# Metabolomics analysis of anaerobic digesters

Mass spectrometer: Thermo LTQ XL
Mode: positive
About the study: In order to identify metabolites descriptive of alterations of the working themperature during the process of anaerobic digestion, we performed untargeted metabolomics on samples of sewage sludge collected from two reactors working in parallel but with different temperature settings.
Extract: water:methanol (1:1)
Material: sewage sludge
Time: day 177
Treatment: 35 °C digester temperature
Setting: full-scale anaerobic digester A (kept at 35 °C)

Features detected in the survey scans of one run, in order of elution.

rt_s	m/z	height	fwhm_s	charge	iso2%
939	166.115	9.2e3	22	-	-
940	200.042	1.5e4	47	-	-
940	436.944	9.6e3	7	-	-
940	100.112	8.1e3	7	-	-
941	158.001	8.6e3	21	-	-
941	297.966	7.9e3	7	-	-
943	164.106	6.8e4	5	-	-
943	287.116	6.6e4	12	-	-
943	200.018	4.2e4	18	-	-
943	146.094	2.3e4	11	-	-
945	256.947	2.0e4	12	-	-
945	435.252	1.1e4	11	-	-
945	82.026	8.5e3	11	-	-
946	130.159	1.5e5	373	-	-
946	166.113	1.3e4	98	-	-
946	155.154	1.0e4	30	-	-
946	261.130	8.3e3	12	-	-
947	158.012	2.5e5	35	-	-
947	118.086	3.2e4	28	-	-
947	213.934	1.7e4	61	-	-
947	105.042	1.6e4	42	-	-
947	114.091	1.5e4	12	-	-
947	150.094	1.0e4	20	-	-
947	480.279	9.9e3	22	-	-
947	377.007	2.3e4	41	-	-
947	243.287	1.7e4	6	-	-
947	151.096	1.5e4	40	-	-
947	306.264	1.3e4	13	-	-
947	365.157	1.2e4	5	-	-
947	98.964	8.2e3	12	-	-
949	200.014	9.0e3	6	-	-
950	81.987	6.2e4	52	-	-
950	164.107	6.1e4	10	-	-
950	104.992	2.1e4	43	-	-
950	185.021	1.2e4	5	-	-
950	60.057	1.1e4	11	-	-
951	74.096	1.4e5	36	-	-
951	101.071	6.1e4	12	-	-
951	286.119	1.8e4	12	-	-
951	567.328	1.3e4	23	-	-
951	81.520	1.3e4	18	-	-
951	225.002	1.0e4	11	-	-
951	157.975	7.9e3	9	-	-
951	194.536	7.7e3	21	-	-
952	117.113	1.6e4	24	-	-
952	326.066	1.2e4	52	-	-
952	317.989	1.2e4	9	-	-
952	207.159	1.2e4	22	-	-
952	227.001	1.0e4	10	-	-
952	391.225	9.7e3	11	-	-
953	321.131	7.5e3	11	-	-
954	287.116	7.0e4	6	1	-
954	198.185	3.3e4	75	-	-
954	158.986	1.8e4	41	-	-
954	277.477	1.4e4	23	-	-
954	59.054	9.6e3	12	-	-
955	158.987	1.2e4	16	-	-
955	139.990	1.1e4	51	-	-
955	102.034	1.0e4	10	-	-
955	358.368	9.9e3	12	-	-
955	158.000	8.3e3	22	-	-
955	325.073	1.9e4	48	-	-
955	165.115	1.1e4	18	-	-
955	158.980	9.6e3	8	-	-
955	182.947	7.2e3	9	-	-
956	143.994	9.3e3	12	-	-
957	83.060	1.1e4	28	-	-
957	131.162	9.8e3	19	-	-
957	274.273	8.5e3	11	-	-
957	200.063	8.3e3	8	-	-
957	194.535	8.0e3	6	-	-
957	146.099	7.6e3	27	-	-
958	200.019	3.1e4	6	-	-
958	307.488	9.9e3	15	-	-
959	164.107	5.9e4	5	-	-
959	146.093	2.0e4	13	-	-
959	79.988	1.2e4	6	-	-
959	356.472	1.2e4	21	-	-
959	82.970	8.6e3	16	-	-
959	320.978	8.0e3	11	-	-
960	159.999	1.7e4	34	-	-
960	164.140	1.4e4	14	-	-
960	98.974	8.8e3	12	-	-
960	157.997	8.4e3	17	-	-
960	228.001	8.3e3	5	-	-
961	212.087	7.6e3	6	-	-
961	572.942	7.5e3	7	-	-
963	90.525	1.1e4	12	-	-
963	185.021	7.9e3	10	-	-
963	81.987	5.1e4	12	-	-
963	523.301	2.3e4	24	-	-
963	138.938	2.0e4	66	-	-
964	507.328	1.5e4	21	-	-
965	158.996	2.9e5	5	-	-
965	164.106	5.7e4	13	-	-
965	200.019	4.1e4	13	-	-
965	200.018	3.4e4	9	-	-
965	166.114	1.5e4	10	-	-
965	80.993	1.2e4	35	-	-
965	420.280	9.7e3	12	-	-
965	358.367	9.5e3	7	-	-
965	274.274	8.9e3	9	-	-
965	185.974	7.9e3	6	-	-
967	218.943	1.0e4	16	-	-
969	164.116	2.2e4	38	-	-
969	502.373	1.6e4	22	-	-
969	261.047	9.0e3	5	-	-
969	268.103	8.5e3	12	-	-
970	158.996	2.6e5	4	-	-
970	98.975	2.0e4	12	-	-
970	112.895	2.0e4	58	-	-
970	256.950	1.8e4	12	-	-
970	286.120	1.6e4	5	-	-
970	104.107	1.4e4	15	-	-
970	164.079	1.2e4	36	-	-
970	232.929	9.7e3	10	-	-
970	69.044	9.1e3	15	-	-
970	114.892	7.8e3	14	-	-
971	164.107	6.5e4	12	-	-
971	165.116	1.2e4	12	-	-
971	200.028	2.0e4	4	-	-
971	164.119	1.2e4	9	-	-
971	182.991	8.9e3	20	-	-
972	77.071	2.6e4	20	-	-
972	146.094	1.4e4	16	-	-
972	277.104	7.9e3	12	-	-
973	287.116	7.5e4	33	-	-
973	98.975	2.6e4	6	-	-
973	256.939	1.9e4	65	-	-
973	183.047	1.7e4	9	-	-
973	163.132	1.2e4	12	-	-
973	239.106	9.1e3	12	-	-
973	167.110	8.4e3	12	-	-
973	194.534	8.4e3	23	-	-
973	185.021	7.5e3	7	-	-
974	158.996	3.8e5	20	-	-
974	198.476	9.7e3	7	-	-
974	98.965	7.1e3	6	-	-
975	200.027	4.0e4	17	-	-
975	200.019	3.5e4	11	-	-
975	268.097	2.5e4	12	-	-
975	200.031	1.1e4	39	-	-
975	150.094	1.1e4	16	-	-
975	257.967	9.5e3	7	-	-
975	109.076	8.4e3	9	-	-
977	131.162	1.1e4	19	-	-
977	200.010	8.3e3	8	-	-
978	87.091	1.1e5	44	-	-
978	105.042	2.3e4	5	-	-
978	200.105	9.7e3	31	-	-
978	185.974	7.3e3	8	-	-
979	98.975	2.7e4	7	-	-
979	307.488	1.3e4	19	-	-
980	139.968	8.6e3	9	-	-
981	218.033	3.3e5	79	-	-
981	419.276	2.9e4	14	-	-
981	256.952	1.5e4	13	-	-
981	227.001	1.0e4	10	-	-
981	358.368	9.4e3	13	-	-
982	158.012	1.7e5	5	-	-
982	242.284	5.9e4	368	-	-
982	567.328	1.2e4	18	-	-
982	146.094	1.1e4	4	-	-
982	268.102	7.6e3	6	-	-
983	98.000	7.9e3	10	-	-
985	164.103	2.1e4	12	-	-
985	391.284	1.5e4	26	-	-
986	118.086	3.0e4	51	-	-
986	200.018	2.1e4	17	-	-
986	302.305	1.2e4	42	-	-
986	420.279	1.2e4	11	-	-
986	262.981	1.1e4	20	-	-
986	274.274	8.3e3	6	-	-
986	223.989	7.2e3	7	-	-
987	104.107	1.4e4	12	-	-
987	207.159	9.6e3	21	-	-
987	217.105	8.9e3	11	-	-
987	101.071	5.9e4	91	-	-
987	181.978	1.8e4	45	-	-
987	114.091	1.5e4	24	-	-
987	197.955	1.1e4	24	-	-
987	80.993	1.1e4	13	-	-
987	65.019	8.5e3	24	-	-
987	289.113	8.3e3	10	-	-
988	223.005	2.2e4	46	-	-
988	114.091	1.3e4	10	-	-
988	105.042	1.3e4	11	-	-
988	242.087	1.2e4	47	-	-
988	60.057	7.7e3	13	-	-
989	546.399	1.0e4	12	-	-
989	109.076	8.6e3	11	-	-
989	72.879	7.2e3	27	-	-
990	241.528	1.4e4	19	-	-
991	143.994	8.8e3	10	-	-
992	158.996	2.7e5	5	-	-
992	158.012	1.9e5	54	-	-
992	112.895	1.5e4	13	-	-
992	182.991	1.1e4	12	-	-
993	165.109	1.8e5	13	-	-
993	200.019	3.4e4	8	-	-
